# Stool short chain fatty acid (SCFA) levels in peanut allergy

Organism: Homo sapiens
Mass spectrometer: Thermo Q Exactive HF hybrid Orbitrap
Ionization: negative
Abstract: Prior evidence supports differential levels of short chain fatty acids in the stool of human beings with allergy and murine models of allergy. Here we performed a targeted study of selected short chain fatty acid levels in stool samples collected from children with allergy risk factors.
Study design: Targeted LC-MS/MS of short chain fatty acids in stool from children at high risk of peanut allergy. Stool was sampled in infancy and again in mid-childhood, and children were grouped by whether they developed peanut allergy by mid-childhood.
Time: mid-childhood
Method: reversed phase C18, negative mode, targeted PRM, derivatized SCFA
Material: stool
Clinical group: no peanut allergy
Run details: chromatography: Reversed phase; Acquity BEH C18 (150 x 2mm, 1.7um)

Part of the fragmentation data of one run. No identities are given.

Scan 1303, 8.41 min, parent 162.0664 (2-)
65.0131 53
67.0289 27
82.0396 25
91.0289 36
120.0555 67
121.0395 50
121.0506 44
132.0556 31
135.0556 88
162.0658 100

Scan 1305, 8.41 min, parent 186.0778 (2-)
65.0132 43
106.0396 31
117.0444 26
120.0558 32
121.0508 100
132.0553 41
144.0554 53
145.0508 30
159.0670 86
186.0796 64

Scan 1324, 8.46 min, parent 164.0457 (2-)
65.9974 65
81.0446 37
82.0397 76
91.0289 61
95.0239 37
121.0507 46
122.0348 65
136.0507 39
137.0347 100
164.0450 89

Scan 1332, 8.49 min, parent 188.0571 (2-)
65.0134 62
65.9974 37
82.0399 56
118.0399 55
122.0347 52
134.0346 77
145.0510 41
146.0710 61
161.0454 100
188.0591 59

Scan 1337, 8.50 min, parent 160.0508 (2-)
65.0133 15
65.9975 11
91.0289 24
106.0401 16
118.0397 13
119.0240 19
132.0554 9
133.0393 58
133.0506 100
160.0502 39

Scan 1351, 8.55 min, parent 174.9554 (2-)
65.0133 12
91.0290 8
106.0400 9
118.9651 20
121.0396 9
133.0397 11
134.0349 17
146.9602 100
148.0506 30
174.9556 9

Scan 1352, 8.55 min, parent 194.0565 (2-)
68.0129 64
81.0444 17
82.0398 23
83.0239 31
91.0289 100
106.0395 32
109.0399 20
121.0398 56
124.0502 26
167.0351 23

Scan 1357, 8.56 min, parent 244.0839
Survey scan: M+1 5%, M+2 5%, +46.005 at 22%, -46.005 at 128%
65.0132 52
65.9971 72
82.0396 59
106.0396 58
130.0396 49
132.0555 61
134.0341 52
148.0502 51
217.0728 73
244.0829 100

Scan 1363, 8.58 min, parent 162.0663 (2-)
65.0133 45
65.9972 23
82.0398 22
91.0287 29
120.0553 49
121.0393 42
121.0507 41
132.0555 24
135.0556 78
162.0656 100

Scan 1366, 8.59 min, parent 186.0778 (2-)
65.0133 48
106.0396 29
117.0446 19
120.0555 29
121.0508 100
132.0553 36
144.0556 48
145.0502 26
159.0672 86
186.0798 52

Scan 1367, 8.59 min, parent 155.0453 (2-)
58.0286 29
83.0236 25
84.0441 22
96.0076 27
97.0390 22
98.0342 24
101.0132 44
112.0506 46
128.0239 100
128.0338 25

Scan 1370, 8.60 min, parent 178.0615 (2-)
65.9974 46
82.0397 100
107.0241 50
109.0394 76
119.0237 53
121.0397 49
136.0508 79
151.0500 97
151.0618 67
178.0604 82

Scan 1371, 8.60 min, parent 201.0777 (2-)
65.0133 33
82.0399 32
106.0398 29
132.0549 36
133.0388 27
147.0545 29
160.0504 36
174.0646 100
174.0788 26
201.0763 73

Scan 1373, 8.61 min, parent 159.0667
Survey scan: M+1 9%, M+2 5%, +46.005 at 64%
65.0133 31
89.0133 12
91.0289 15
102.9874 14
106.0398 43
118.0398 40
119.0476 18
130.9825 47
132.0556 100
159.0667 80

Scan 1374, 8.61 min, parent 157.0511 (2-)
65.0133 24
81.0448 4
88.0179 5
89.0134 16
91.0290 16
106.0399 4
115.0291 42
116.0241 9
130.0399 100
157.0509 76

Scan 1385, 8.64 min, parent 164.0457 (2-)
65.0132 43
65.9974 53
82.0398 82
83.0240 41
91.0288 72
121.0396 40
121.0508 44
122.0349 61
137.0349 100
164.0449 86

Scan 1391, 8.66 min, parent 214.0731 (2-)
65.0134 26
91.0290 25
106.0398 42
130.0399 25
144.0555 29
146.0347 25
160.0502 62
173.0459 23
187.0621 100
214.0728 63

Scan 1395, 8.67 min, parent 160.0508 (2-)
65.0132 14
65.9974 9
66.0084 9
91.0290 26
106.0398 16
118.0397 12
119.0240 17
133.0393 63
133.0507 100
160.0500 38

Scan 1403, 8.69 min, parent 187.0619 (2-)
65.0132 26
65.9973 14
91.0290 15
106.0402 16
119.0237 18
121.0510 32
133.0395 42
145.0507 20
160.0502 100
187.0614 52

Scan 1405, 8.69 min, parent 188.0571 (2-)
65.0134 55
65.9974 38
82.0398 51
106.0397 43
118.0399 48
122.0346 37
134.0345 45
146.0713 46
161.0460 100
188.0598 50

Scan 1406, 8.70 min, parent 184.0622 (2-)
65.0131 17
91.0289 7
106.0398 8
115.0285 12
130.0402 21
142.0402 11
143.0357 6
144.0428 9
157.0510 100
184.0636 20

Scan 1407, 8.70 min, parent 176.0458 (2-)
65.0133 79
65.9973 66
82.0398 56
91.0290 56
106.0401 79
134.0345 100
134.0713 60
149.0349 79
149.0462 68
176.0437 63

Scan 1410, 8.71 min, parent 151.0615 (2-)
65.0133 27
67.0289 30
81.0445 27
82.0285 22
82.0399 42
83.0238 100
109.0395 83
110.0349 31
124.0503 59
151.0619 40

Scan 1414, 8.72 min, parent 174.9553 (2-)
65.0133 12
106.0399 8
118.9652 19
121.0399 9
132.0556 8
133.0394 14
134.0349 21
146.9601 100
148.0505 35
174.9555 9

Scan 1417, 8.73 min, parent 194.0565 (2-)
65.9972 18
68.0130 73
82.0396 27
83.0236 31
91.0290 100
106.0395 20
121.0399 57
123.0552 19
124.0501 28
167.0348 30

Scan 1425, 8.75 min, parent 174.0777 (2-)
65.0133 32
105.0450 19
106.0400 23
118.9651 22
132.0553 36
133.0394 21
134.0583 24
146.9601 100
147.0547 21
147.0665 48

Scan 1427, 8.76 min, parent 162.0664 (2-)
65.0132 43
65.9971 24
67.0289 27
81.0446 25
91.0291 38
120.0555 65
121.0395 55
121.0507 40
135.0551 83
162.0658 100

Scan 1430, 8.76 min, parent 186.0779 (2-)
65.0131 38
106.0400 20
117.0446 18
120.0556 23
121.0508 100
132.0553 36
144.0554 53
145.0503 24
159.0668 88
186.0801 45

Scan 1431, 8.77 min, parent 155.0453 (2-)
65.0132 26
89.0133 38
96.0078 33
98.0233 37
101.0128 42
110.0230 26
112.0504 46
113.0342 36
128.0242 100
137.0339 32

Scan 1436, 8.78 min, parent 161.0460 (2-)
65.0133 38
65.9972 22
91.0290 29
106.0398 21
119.0237 19
119.0602 22
120.0191 20
121.0272 20
134.0347 100
161.0458 46
